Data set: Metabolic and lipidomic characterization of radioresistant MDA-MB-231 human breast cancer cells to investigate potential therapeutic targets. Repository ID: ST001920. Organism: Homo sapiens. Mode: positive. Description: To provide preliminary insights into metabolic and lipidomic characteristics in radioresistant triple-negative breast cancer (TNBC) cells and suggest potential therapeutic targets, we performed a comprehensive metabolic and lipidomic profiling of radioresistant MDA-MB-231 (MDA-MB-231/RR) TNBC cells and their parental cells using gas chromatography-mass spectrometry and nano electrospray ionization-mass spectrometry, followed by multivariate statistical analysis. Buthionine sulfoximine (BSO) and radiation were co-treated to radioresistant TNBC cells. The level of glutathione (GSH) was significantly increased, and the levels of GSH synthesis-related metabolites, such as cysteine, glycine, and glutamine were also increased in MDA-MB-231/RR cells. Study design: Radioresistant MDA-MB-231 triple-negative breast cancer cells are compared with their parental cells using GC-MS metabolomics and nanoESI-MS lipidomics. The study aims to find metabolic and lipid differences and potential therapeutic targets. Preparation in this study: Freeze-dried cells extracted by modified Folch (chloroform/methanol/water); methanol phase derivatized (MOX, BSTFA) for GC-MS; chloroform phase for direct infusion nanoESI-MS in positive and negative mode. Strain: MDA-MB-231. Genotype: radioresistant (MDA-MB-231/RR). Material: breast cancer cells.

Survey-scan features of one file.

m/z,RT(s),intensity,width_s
613.2,79,2.0e4,3
508.6,79,2.0e4,3
639.0,79,1.9e4,7
750.4,79,1.8e4,1
596.7,79,1.6e4,8
1056.5,79,1.6e4,4
627.0,79,3.0e4,7
985.2,79,2.8e4,3
816.8,79,2.7e4,4
746.5,79,2.7e4,1
797.1,79,2.2e4,10
824.0,79,2.2e4,7
829.7,79,2.0e4,2
806.3,79,1.9e4,2
1169.6,79,1.9e4,2
773.2,79,1.7e4,2
814.8,80,2.9e4,6
720.7,80,2.5e4,3
1035.7,80,2.4e4,8
796.9,80,1.9e4,2
1054.8,80,1.7e4,5
831.0,80,1.7e4,1
639.6,80,1.7e4,1
985.8,80,2.2e4,4
671.1,80,2.1e4,3
1014.7,80,2.0e4,4
795.4,80,2.0e4,1
766.4,80,1.9e4,2
469.9,80,1.9e4,5
796.2,80,1.8e4,4
796.6,80,2.8e4,3
775.2,80,2.5e4,5
808.5,80,2.4e4,7
807.9,80,2.4e4,2
795.6,80,2.3e4,6
810.8,80,2.2e4,7
848.4,80,2.0e4,2
811.4,80,1.9e4,4
627.6,80,1.8e4,2
769.3,80,1.7e4,6
747.6,80,1.7e4,7
1069.2,80,1.7e4,5
827.9,80,1.6e4,10
596.9,80,1.6e4,12
762.5,80,3.4e4,4
758.4,80,3.2e4,11
576.3,80,2.9e4,9
576.7,80,2.8e4,8
816.0,80,2.8e4,12
831.8,80,2.7e4,7
824.4,80,2.5e4,7
1034.1,80,2.4e4,3
894.9,80,2.0e4,5
599.0,80,2.0e4,4
1041.5,80,1.9e4,7
623.0,80,1.8e4,6
747.4,80,1.8e4,2
628.3,80,1.7e4,6
719.4,80,1.7e4,5
828.8,80,1.7e4,1
783.6,80,1.6e4,7
615.0,80,2.6e4,7
1036.1,80,2.4e4,7
1037.4,80,2.3e4,4
531.9,80,2.2e4,3
1034.5,80,2.1e4,7
826.4,80,1.9e4,2
624.1,80,1.9e4,3
575.2,80,1.8e4,2
744.4,80,1.7e4,5
610.2,80,3.4e4,8
734.5,80,3.2e4,8
595.4,80,3.0e4,3
1168.4,80,2.5e4,3
592.2,80,2.4e4,10
1008.4,80,2.4e4,4
827.1,80,2.2e4,6
730.5,80,2.0e4,3
828.5,80,2.0e4,4
622.5,80,1.9e4,6
706.5,80,1.9e4,6
484.8,80,1.8e4,3
598.7,80,1.7e4,10
612.9,80,2.5e4,2
782.4,80,2.5e4,7
623.0,80,2.4e4,9
833.7,80,2.1e4,7
590.7,80,2.1e4,7
706.6,80,2.0e4,8
835.1,80,1.8e4,2
748.4,80,1.8e4,4
617.0,80,1.7e4,4
826.8,80,1.7e4,2
768.0,80,1.7e4,2
811.5,80,1.7e4,6
564.1,80,1.6e4,5
702.8,80,2.6e4,7
596.1,80,2.5e4,3
784.4,80,2.5e4,6
703.7,80,2.2e4,7
